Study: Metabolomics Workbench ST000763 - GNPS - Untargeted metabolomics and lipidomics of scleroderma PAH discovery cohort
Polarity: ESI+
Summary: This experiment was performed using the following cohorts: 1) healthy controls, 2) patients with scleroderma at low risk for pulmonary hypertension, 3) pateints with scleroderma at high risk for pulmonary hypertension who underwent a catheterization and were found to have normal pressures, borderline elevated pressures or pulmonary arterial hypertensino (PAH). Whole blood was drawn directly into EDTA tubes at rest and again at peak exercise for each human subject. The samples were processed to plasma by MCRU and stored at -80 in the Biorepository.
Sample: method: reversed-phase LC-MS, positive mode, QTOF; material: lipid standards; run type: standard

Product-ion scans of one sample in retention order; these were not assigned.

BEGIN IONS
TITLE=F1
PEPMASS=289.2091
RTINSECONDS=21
88.1091 100
102.1215 2
207.1426 2
226.1357 2
226.1687 3
228.9665 2
244.1789 2
271.0751 2
272.1437 2
272.1846 2
END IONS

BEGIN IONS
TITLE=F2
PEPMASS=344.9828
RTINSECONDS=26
98.9825 4
104.9918 22
180.9773 4
181.0116 8
262.9816 100
263.0222 3
328.0186 7
328.0754 11
328.0913 7
344.9850 76
END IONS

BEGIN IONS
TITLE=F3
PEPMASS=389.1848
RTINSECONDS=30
88.1154 9
93.0723 5
94.0762 6
105.0714 50
106.0726 31
107.0784 10
121.0640 8
122.0669 5
123.0748 5
389.1869 100
END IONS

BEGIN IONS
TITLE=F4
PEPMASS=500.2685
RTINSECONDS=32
105.0726 11
114.0916 20
121.0672 15
260.0134 13
267.1194 26
380.0584 14
387.1859 36
440.1121 24
483.3553 14
500.2695 100
END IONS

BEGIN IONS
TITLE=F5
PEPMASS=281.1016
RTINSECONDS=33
91.0538 15
98.9785 17
100.9692 19
119.0542 25
135.0787 58
158.9953 7
198.1156 5
221.0617 6
262.9338 12
281.1027 100
END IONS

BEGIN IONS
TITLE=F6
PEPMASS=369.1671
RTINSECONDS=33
105.0717 100
141.0784 5
158.9985 6
262.8789 29
END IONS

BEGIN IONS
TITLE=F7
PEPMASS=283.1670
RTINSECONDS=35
55.0571 20
98.9847 100
102.9694 24
153.0327 81
162.9907 16
171.0347 19
171.0427 27
223.0386 20
227.0989 61
265.1594 16
END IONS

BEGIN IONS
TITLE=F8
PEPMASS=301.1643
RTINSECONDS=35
55.0203 10
88.1156 7
113.0610 24
180.9786 100
181.0021 3
240.9132 10
241.0359 24
259.1687 8
END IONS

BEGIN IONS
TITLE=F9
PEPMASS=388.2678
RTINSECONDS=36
88.1137 24
93.0723 5
105.0705 100
106.0743 52
119.0498 5
121.0656 19
122.0685 8
268.1269 6
370.1780 5
388.2661 17
END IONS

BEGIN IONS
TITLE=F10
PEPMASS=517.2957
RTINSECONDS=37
100.1188 4
101.1104 13
102.1291 71
103.0883 28
103.1308 14
119.0880 5
411.1692 6
418.2068 9
449.0970 4
517.2941 100
END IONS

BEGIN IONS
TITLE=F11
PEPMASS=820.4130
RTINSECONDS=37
119.0856 14
388.1858 31
389.1822 20
415.2104 34
416.2132 100
417.2180 48
432.2360 23
433.2426 30
434.2379 20
820.4144 49
END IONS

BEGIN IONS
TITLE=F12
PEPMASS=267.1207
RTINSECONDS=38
59.0550 15
121.0623 18
121.0668 81
129.0586 23
141.0667 36
146.9154 24
166.0961 26
184.1794 81
204.9762 14
250.2082 100
END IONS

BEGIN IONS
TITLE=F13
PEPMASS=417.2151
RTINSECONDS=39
88.1111 5
119.0852 55
120.0895 33
121.0920 10
133.0680 3
135.0802 5
136.0828 3
137.0939 3
356.9595 7
417.2209 100
END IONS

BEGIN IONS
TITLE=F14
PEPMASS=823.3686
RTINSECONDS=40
409.1636 25
437.1938 100
823.3693 30
END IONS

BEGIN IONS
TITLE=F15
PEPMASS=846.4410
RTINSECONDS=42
119.0858 10
135.0796 2
281.1396 5
295.1168 1
397.2014 2
415.2115 100
432.2384 41
846.4425 27
END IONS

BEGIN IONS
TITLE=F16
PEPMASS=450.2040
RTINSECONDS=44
88.1189 1
105.0699 17
269.8677 4
329.8888 10
371.8889 2
371.9085 4
405.1441 52
432.8820 1
433.1831 7
450.2031 100
END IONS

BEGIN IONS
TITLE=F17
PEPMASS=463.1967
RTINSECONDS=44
59.0653 14
238.9195 6
338.8936 34
340.8842 15
340.9115 11
362.9866 4
380.9596 4
418.2242 8
463.2021 100
END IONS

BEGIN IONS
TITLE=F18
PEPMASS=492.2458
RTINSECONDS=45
88.0759 3
88.1132 84
251.0348 18
307.1141 23
363.1694 26
363.1883 7
419.2357 24
475.2962 81
492.2502 100
END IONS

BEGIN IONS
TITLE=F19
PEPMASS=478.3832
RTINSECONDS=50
74.1043 4
88.1124 82
107.0875 5
119.0873 60
235.9389 16
357.9745 20
419.1949 12
433.1799 83
461.2823 13
478.3797 100
END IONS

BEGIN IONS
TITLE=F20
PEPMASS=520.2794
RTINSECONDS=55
88.1143 33
133.0868 3
339.9684 7
503.3042 2
520.2804 100
END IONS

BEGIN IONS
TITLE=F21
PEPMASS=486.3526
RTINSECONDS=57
88.1138 54
100.1148 31
260.0107 20
387.1915 24
399.2421 3
486.3534 100
END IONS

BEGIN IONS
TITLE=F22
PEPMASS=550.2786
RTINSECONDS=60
105.0692 16
211.1142 9
265.1065 13
265.1165 8
267.1751 15
385.1689 9
399.1700 9
505.2307 45
533.3414 9
550.2838 100
END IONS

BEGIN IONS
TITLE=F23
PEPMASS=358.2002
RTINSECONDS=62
91.0544 5
152.0623 5
228.0991 4
229.0389 4
229.0540 3
256.9669 15
265.0617 3
313.1445 6
341.0965 100
358.1996 16
END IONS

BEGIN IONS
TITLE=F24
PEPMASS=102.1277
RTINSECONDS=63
58.0690 3
59.9011 1
60.0477 63
60.0843 22
72.0822 2
74.0995 2
84.0838 1
102.1299 100
END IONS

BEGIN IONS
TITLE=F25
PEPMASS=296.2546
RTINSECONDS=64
57.0735 4
121.0303 3
149.0233 100
166.0068 2
167.0375 1
205.0828 8
223.0949 2
223.1034 1
279.1591 21
296.2552 14
END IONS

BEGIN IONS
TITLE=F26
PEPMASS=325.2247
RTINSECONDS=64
59.0628 100
98.9865 14
180.1737 8
208.1727 16
223.0962 5
224.1367 5
267.1697 36
280.0980 8
308.2472 14
325.2275 75
END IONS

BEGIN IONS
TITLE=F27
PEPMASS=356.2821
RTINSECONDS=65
88.1127 84
89.1163 51
227.1249 4
253.1515 5
339.2331 11
356.2812 100
END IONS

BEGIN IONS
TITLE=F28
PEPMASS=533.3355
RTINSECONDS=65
98.9853 54
155.0455 33
211.1105 36
267.1730 100
533.3303 59
END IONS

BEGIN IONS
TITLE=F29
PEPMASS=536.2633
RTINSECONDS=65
105.0718 22
133.0622 13
237.1268 9
279.1273 16
281.0504 11
399.1830 26
415.0338 6
415.9516 6
519.2263 100
519.2534 31
END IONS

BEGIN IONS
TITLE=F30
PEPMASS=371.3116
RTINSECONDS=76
59.0625 100
88.1135 16
111.0435 15
129.0557 22
204.9767 26
266.9938 15
284.1604 22
336.1963 19
354.2097 15
355.0686 36
END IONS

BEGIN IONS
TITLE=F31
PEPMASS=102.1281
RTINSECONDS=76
53.0063 1
58.0684 4
58.0769 1
60.0476 50
60.0839 27
74.0982 2
84.0860 1
102.1299 100
END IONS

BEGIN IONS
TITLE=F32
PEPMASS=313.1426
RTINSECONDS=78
59.0624 4
91.0550 100
149.0238 94
205.0919 14
313.1381 68
END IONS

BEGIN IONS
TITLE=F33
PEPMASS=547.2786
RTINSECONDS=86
59.0627 15
119.0850 3
133.0836 3
177.1137 2
247.2065 1
292.2337 3
512.2608 2
529.3769 4
530.3734 15
547.2766 100
END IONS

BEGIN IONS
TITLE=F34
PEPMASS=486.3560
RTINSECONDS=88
88.1124 33
100.1148 3
217.9646 3
260.0193 7
322.0116 6
366.0012 7
399.2525 8
424.0886 4
426.0596 7
486.3572 100
END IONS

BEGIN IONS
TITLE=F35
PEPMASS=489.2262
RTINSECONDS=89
105.0712 22
119.0428 12
324.9680 11
369.1658 7
384.9056 4
428.9633 9
428.9872 5
429.2533 5
445.0061 6
489.2251 100
END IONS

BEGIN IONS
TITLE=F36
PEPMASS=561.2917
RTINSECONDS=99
59.0639 13
248.9069 1
378.9600 1
380.8623 1
413.2532 1
460.1886 1
477.1291 1
499.0785 1
520.1880 1
561.2950 100
END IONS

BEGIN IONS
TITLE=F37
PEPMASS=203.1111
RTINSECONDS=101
61.9325 8
82.9993 41
101.0098 42
101.9490 6
102.0905 3
143.0199 27
143.0556 100
161.9709 16
162.0023 4
186.1128 31
END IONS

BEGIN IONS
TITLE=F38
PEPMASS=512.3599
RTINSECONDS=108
86.0973 1
124.9983 2
184.0729 30
185.0767 14
186.0771 11
327.2051 2
327.2936 1
494.3534 5
510.7181 1
512.3597 100
END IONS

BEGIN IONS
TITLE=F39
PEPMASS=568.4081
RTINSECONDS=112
104.1077 3
184.0735 14
492.3439 8
510.3547 100
568.4082 12
END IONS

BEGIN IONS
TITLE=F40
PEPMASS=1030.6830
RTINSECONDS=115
104.1073 1
510.3538 7
524.3684 1
532.3380 4
776.0067 1
938.5873 1
1019.7029 21
1020.6926 1
1020.7213 2
1030.6862 100
END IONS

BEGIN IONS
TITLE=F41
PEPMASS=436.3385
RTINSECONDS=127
113.1293 5
149.0208 100
167.0385 17
271.9748 45
353.1923 24
391.3023 17
436.3369 96
END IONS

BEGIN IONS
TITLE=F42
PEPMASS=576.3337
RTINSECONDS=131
119.0860 23
133.0674 5
263.1290 12
307.1154 3
397.1973 6
397.2151 2
411.1838 4
412.1848 2
531.2709 52
576.3317 100
END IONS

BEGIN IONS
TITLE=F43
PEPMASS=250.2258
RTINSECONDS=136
83.0600 6
123.0827 6
124.0864 42
125.1074 4
166.1327 57
167.1133 11
167.1577 5
208.1068 7
208.1814 67
250.2294 100
END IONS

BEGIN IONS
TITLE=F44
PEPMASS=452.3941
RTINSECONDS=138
88.1131 41
133.0843 3
177.1103 16
239.1480 97
271.9441 10
281.1989 10
392.0019 6
435.2336 6
435.3752 38
452.3900 100
END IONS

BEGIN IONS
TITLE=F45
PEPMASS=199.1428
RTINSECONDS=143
98.9610 33
98.9753 21
116.9475 17
138.9690 14
144.9491 13
157.0917 19
157.9732 100
158.0132 18
180.9781 15
199.1441 57
END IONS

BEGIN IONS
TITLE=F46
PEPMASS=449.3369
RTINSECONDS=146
59.0632 46
88.1109 6
222.9485 5
279.1149 4
282.9553 8
348.1619 10
366.1708 10
366.2141 12
388.9689 20
449.3378 100
END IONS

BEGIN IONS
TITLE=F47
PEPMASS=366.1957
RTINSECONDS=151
88.1139 52
201.0514 26
217.9673 4
223.1036 7
279.0965 100
281.1122 6
296.9074 9
349.2162 2
349.2927 2
366.1953 42
END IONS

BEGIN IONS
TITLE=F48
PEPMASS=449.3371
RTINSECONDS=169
59.0628 59
88.1135 7
283.0243 5
320.1973 6
328.9474 4
363.9668 10
366.2205 15
387.0422 8
431.2926 5
449.3383 100
END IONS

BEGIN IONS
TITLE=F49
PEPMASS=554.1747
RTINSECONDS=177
207.0312 12
223.0637 26
266.9987 21
281.0500 22
297.0795 5
355.0696 76
371.1007 100
519.1445 5
537.1501 8
554.1768 26
END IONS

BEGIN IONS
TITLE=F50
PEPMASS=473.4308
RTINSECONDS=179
88.0791 6
88.1137 100
295.1861 3
301.1409 3
307.1433 3
316.1780 3
413.2645 56
414.2669 4
415.2681 11
473.4275 79
END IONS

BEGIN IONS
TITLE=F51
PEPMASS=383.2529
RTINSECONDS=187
59.0619 1
88.1089 2
163.1494 1
309.2103 66
322.9862 5
323.2386 5
325.2732 3
325.2963 6
365.2439 4
383.2531 100
END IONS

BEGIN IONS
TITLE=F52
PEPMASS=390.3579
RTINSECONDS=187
88.1144 3
211.0939 3
307.0856 6
316.2189 6
330.9988 2
348.9962 2
349.0518 9
355.2853 14
373.3083 9
390.3549 100
END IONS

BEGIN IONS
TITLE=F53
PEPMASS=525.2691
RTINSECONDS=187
213.0057 10
367.2840 4
391.2125 19
405.2412 1
465.2493 100
525.2669 21
END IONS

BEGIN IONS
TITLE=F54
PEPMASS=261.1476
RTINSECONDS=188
98.9763 100
99.9783 31
141.0038 24
141.0366 36
158.9940 13
160.0356 6
160.0431 19
202.1247 22
244.1234 8
END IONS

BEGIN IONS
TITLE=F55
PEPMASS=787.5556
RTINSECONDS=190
309.2101 20
383.2489 7
401.2590 5
443.2659 100
635.4962 6
653.5031 8
727.5420 30
787.5609 79
END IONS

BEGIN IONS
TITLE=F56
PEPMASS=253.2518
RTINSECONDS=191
95.0900 6
211.1059 19
211.1310 38
223.1203 39
236.1636 100
253.2534 41
END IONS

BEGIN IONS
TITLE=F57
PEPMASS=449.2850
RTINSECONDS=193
59.0621 33
104.9956 10
315.2225 9
367.2832 100
372.0901 3
375.2274 7
375.2591 4
389.2556 25
389.2671 11
449.2834 39
END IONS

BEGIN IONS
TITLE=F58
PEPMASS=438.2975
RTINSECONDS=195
113.0005 15
169.0262 80
253.2534 2
421.2715 100
438.2988 22
END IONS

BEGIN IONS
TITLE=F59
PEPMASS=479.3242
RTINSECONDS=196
59.0629 32
88.1135 61
89.1175 21
149.0209 1
309.2093 6
314.9615 3
479.3240 100
END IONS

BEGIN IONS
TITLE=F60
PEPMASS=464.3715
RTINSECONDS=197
74.0979 100
84.0831 4
88.1158 7
143.1557 6
207.0303 17
223.0672 37
341.0103 30
429.0962 38
END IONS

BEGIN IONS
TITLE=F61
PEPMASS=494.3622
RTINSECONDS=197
74.0991 52
86.0658 3
102.1297 37
103.1297 30
341.0182 20
365.1745 5
420.2380 17
494.3561 100
END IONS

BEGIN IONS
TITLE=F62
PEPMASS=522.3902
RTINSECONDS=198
60.0836 4
88.1106 3
101.1044 3
102.1283 100
132.1370 11
132.1427 2
421.2310 2
522.3849 97
END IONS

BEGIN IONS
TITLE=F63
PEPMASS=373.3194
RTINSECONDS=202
59.0619 5
88.1108 9
102.0630 9
208.9562 7
271.9203 8
271.9417 36
290.1126 16
312.9168 12
338.2742 8
356.1122 100
END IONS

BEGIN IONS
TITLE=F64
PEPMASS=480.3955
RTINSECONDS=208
88.0766 2
88.1128 87
89.1159 36
90.1139 4
149.0461 2
223.0604 2
281.0512 2
297.0681 2
414.2746 2
480.3943 100
END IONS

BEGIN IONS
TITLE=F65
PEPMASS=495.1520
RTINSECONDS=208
301.1367 8
312.9130 3
344.9182 4
374.9325 4
388.9095 5
390.9287 2
413.2661 77
434.9515 3
450.9148 10
495.1480 100
END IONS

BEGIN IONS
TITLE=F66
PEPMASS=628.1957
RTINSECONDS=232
223.0630 28
267.0012 25
281.0495 24
341.0165 21
355.0691 89
371.1025 100
429.0843 16
445.1193 29
611.1645 9
628.1939 68
END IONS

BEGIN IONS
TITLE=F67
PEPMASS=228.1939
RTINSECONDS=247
57.0731 5
67.0551 12
109.1002 7
115.0625 30
149.0540 100
175.1497 36
211.0880 93
228.1968 53
END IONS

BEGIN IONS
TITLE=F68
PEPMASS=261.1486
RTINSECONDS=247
54.9867 9
98.9758 100
99.9800 45
140.0011 24
141.0040 24
141.0328 7
159.0341 47
159.9974 13
160.0392 21
201.0298 6
END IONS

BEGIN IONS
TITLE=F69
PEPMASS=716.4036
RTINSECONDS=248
119.0841 16
285.1679 5
381.1906 5
431.2253 22
497.2103 4
539.2814 6
563.2928 17
565.3008 35
699.3738 100
716.3973 84
END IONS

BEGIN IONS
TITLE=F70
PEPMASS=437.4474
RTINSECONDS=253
88.1134 10
149.0229 78
150.0266 32
167.0338 13
168.0372 5
279.1583 7
280.1642 9
391.2839 11
392.2876 100
437.4453 9
END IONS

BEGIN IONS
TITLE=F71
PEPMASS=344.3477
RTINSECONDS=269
88.1136 5
98.9844 10
174.9928 6
215.0237 6
250.9986 6
251.0431 5
327.0054 19
327.0783 100
327.1953 6
344.3484 62
END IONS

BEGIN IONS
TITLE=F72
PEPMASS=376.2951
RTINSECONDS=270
88.1122 8
255.9653 11
256.9643 21
316.0025 6
330.9975 5
341.2219 6
341.2884 5
341.3087 11
359.3309 8
376.2991 100
END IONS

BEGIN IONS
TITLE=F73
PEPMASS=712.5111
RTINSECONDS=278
88.1135 14
399.3586 3
413.2774 3
526.7593 4
606.7795 1
694.2918 2
712.5092 100
END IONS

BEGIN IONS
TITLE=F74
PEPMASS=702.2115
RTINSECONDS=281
223.0639 13
267.0003 12
281.0513 16
341.0186 26
355.0701 58
371.1022 52
429.0894 41
445.1205 38
667.1745 12
702.2133 100
END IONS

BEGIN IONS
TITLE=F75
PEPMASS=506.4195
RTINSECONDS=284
88.1139 87
102.1283 2
116.1089 2
116.1435 11
377.1828 3
471.2264 3
489.3250 2
506.4214 100
END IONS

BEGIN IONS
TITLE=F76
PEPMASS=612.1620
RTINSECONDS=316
207.0316 16
223.0632 29
266.9990 8
281.0514 100
297.0826 59
299.0604 10
355.0699 91
373.0811 8
595.1407 24
612.1638 80
END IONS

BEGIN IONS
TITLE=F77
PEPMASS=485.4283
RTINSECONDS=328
59.0628 36
88.1157 10
485.4306 100
END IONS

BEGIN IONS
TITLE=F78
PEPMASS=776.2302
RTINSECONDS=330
281.0504 17
297.0811 6
341.0168 16
355.0694 38
371.1001 39
429.0864 24
445.1193 21
503.1061 14
741.1904 17
776.2277 100
END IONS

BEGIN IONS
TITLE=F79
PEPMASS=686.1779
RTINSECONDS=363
223.0633 15
266.9985 7
281.0520 30
297.0851 11
341.0187 7
355.0685 74
371.1010 48
373.0784 6
429.0880 15
686.1804 100
END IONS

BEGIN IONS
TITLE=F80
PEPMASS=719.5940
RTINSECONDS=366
124.9990 1
184.0733 43
185.0763 16
186.0775 7
701.5852 2
717.3007 1
719.5948 100
END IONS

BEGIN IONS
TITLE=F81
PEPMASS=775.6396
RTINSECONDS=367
184.0735 24
699.5810 1
717.5902 100
775.6419 14
END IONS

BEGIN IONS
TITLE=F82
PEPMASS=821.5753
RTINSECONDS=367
556.5009 9
680.4985 28
739.5680 100
759.5510 1
821.5754 73
END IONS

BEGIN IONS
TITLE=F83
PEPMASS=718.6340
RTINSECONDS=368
86.0981 2
125.0005 5
184.0731 100
185.0764 39
700.5818 11
716.3005 4
END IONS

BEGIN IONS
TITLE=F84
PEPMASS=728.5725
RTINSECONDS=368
184.0743 38
534.5245 3
556.5067 27
557.5190 3
680.5016 46
681.5241 2
699.0405 6
717.5931 100
718.5906 12
728.5761 25
END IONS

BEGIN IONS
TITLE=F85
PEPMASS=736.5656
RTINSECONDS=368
294.2843 2
346.0184 1
440.2647 1
469.8023 3
516.5106 8
534.5223 5
534.5363 2
707.0064 2
707.0328 6
736.5616 100
END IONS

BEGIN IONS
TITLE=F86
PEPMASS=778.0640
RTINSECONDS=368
184.0756 24
556.5065 17
680.5095 29
681.5038 19
719.5655 22
719.6014 100
739.5683 69
740.5712 40
748.0667 34
778.0648 86
END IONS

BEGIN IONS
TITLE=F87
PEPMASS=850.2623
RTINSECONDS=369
266.9962 7
281.0475 11
341.0158 14
355.0704 36
371.1008 32
429.0903 19
445.1201 19
503.1043 7
815.2242 9
850.2563 100
END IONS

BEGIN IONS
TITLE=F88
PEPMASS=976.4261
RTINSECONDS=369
556.5146 26
680.5032 30
707.0169 15
736.5613 7
736.5862 7
739.5667 100
739.5917 22
740.5697 37
END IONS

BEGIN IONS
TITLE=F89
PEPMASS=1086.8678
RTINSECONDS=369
184.0731 12
556.5054 5
680.4947 16
717.5873 100
718.5698 3
718.6093 6
728.5656 3
739.5784 58
740.5722 8
1086.8726 60
END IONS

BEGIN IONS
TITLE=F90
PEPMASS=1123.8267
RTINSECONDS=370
556.4962 5
664.5383 2
680.4993 14
723.6023 4
739.5739 68
740.5533 3
740.5827 9
741.5816 2
791.4963 2
1123.8296 100
END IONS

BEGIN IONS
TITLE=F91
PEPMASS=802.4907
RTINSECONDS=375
223.9715 5
445.2024 11
463.2086 1
532.2337 14
579.5347 2
668.1556 1
715.4584 33
802.4929 100
END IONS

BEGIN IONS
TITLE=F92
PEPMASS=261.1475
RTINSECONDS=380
98.9762 100
99.9789 20
140.0019 27
141.0051 24
141.0409 15
158.9976 15
159.0413 9
159.9997 21
160.0374 30
201.0573 23
END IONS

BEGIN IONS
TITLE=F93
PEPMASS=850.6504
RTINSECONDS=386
100.1128 3
327.2888 1
579.5343 23
734.4750 1
789.4902 3
790.4983 37
850.6518 100
END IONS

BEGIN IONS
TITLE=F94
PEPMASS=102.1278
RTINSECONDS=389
53.0061 1
58.0678 4
60.0477 47
60.0837 25
67.9926 1
74.0994 2
84.0853 1
102.1294 100
END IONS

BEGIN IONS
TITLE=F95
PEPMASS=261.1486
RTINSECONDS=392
54.9874 12
98.9754 100
99.9772 41
139.9978 25
141.0068 41
141.0393 44
158.9965 21
159.0367 12
160.0363 27
201.0618 36
END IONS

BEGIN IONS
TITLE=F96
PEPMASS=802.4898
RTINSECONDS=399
223.9726 2
445.2037 20
532.2345 26
579.5234 1
715.4583 59
741.5300 1
742.2787 1
749.4692 5
784.5473 1
802.4940 100
END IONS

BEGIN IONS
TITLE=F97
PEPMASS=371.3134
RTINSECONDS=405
59.0621 100
88.1138 18
111.0427 20
111.0553 12
129.0521 9
147.0573 9
190.9072 5
284.1700 25
329.1658 27
354.1771 21
END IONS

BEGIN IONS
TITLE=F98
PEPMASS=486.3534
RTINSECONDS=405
88.1144 27
486.3470 100
END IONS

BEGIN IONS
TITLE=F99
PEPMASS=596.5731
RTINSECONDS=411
59.0640 12
88.1149 6
318.1867 6
413.2625 8
481.3908 6
533.4498 5
561.4276 3
561.4479 6
579.3725 3
596.5703 100
END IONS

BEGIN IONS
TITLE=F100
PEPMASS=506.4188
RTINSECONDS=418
84.0808 2
88.1135 63
116.1446 19
471.1602 16
506.4167 100
END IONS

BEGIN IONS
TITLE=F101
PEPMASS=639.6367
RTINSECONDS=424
88.1139 40
264.2679 6
282.2811 1
504.5064 1
516.5245 1
534.5254 22
552.5347 9
639.6395 100
END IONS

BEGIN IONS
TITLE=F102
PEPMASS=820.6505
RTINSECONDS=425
184.0729 13
762.5988 100
820.6491 21
END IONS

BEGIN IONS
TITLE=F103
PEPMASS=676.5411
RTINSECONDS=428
309.2098 3
334.2418 15
387.2794 3
432.2055 3
492.3448 46
493.3530 5
541.4123 13
574.5063 3
575.5156 12
676.5408 100
END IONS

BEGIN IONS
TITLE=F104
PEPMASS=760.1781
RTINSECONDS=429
184.0768 12
209.0787 13
223.0645 11
355.0711 10
371.1002 29
429.1023 8
431.0699 11
505.1070 11
574.5189 100
579.5472 30
END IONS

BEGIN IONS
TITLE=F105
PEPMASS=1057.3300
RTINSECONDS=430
492.3409 8
492.3528 8
781.5658 100
782.0670 13
784.5411 2
784.5707 2
785.5455 2
800.5582 10
1053.9320 4
1057.3287 95
END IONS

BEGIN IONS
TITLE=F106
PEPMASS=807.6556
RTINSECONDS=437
579.5349 100
580.5143 2
624.5593 2
720.5549 76
722.4858 7
744.4412 3
744.4650 6
749.5515 4
774.4841 3
807.6602 75
END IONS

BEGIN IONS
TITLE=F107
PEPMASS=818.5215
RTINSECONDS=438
432.2177 1
445.1955 4
488.2464 2
506.2559 2
715.4547 13
758.4972 100
776.4932 2
818.5261 33
END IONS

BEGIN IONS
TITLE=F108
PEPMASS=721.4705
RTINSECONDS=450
59.0635 1
451.2250 6
579.5338 2
580.5353 36
619.5242 1
721.4758 100
END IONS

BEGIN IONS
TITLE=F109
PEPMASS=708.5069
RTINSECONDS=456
383.1400 1
439.2036 5
495.2663 19
551.3275 24
593.5127 1
607.3913 32
663.4517 70
708.5084 100
END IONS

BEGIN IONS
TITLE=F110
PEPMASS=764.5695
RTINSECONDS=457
101.1088 1
102.1284 11
184.0726 1
185.0761 1
327.2913 1
340.2844 1
551.3353 1
579.5334 46
663.4537 1
764.5709 100
END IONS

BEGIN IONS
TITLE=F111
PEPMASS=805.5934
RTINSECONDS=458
143.1546 93
413.2635 20
414.2694 33
415.2701 16
743.4342 5
743.4641 13
745.4650 7
745.5248 6
769.4984 3
805.5900 100
END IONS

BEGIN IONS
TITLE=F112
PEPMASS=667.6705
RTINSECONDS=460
88.1138 27
102.1304 3
264.2692 4
311.2917 2
312.3021 2
562.5507 17
566.5840 2
580.5654 6
632.5384 3
667.6708 100
END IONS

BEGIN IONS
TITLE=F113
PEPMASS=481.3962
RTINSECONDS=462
88.1134 21
89.1160 18
198.9580 9
316.9043 12
394.2486 13
413.2515 7
413.2745 16
481.3973 100
END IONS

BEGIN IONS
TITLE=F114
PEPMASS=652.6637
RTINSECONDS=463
88.1138 19
283.2719 3
535.5405 2
564.3942 2
565.3989 3
565.5902 3
635.4460 5
652.6653 100
END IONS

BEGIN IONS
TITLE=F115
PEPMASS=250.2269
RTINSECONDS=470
59.0613 2
83.0598 3
108.0838 2
123.0835 2
124.0871 24
166.1349 51
167.1551 9
208.1081 2
208.1787 53
250.2269 100
END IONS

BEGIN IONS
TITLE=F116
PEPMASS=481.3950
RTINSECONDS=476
88.1128 72
89.1171 26
256.9947 21
373.9712 9
413.2630 40
481.4005 100
END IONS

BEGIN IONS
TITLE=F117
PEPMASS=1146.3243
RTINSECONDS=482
281.0514 3
341.0181 3
355.0697 12
371.1004 12
429.0867 11
445.1199 9
503.1070 4
519.1382 2
1111.2898 10
1146.3228 100
END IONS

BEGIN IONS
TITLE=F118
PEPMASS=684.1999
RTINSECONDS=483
147.0654 2
207.0333 3
221.0846 4
266.9960 2
281.0517 4
341.0174 19
355.0709 11
400.9812 3
429.0891 29
684.2019 100
END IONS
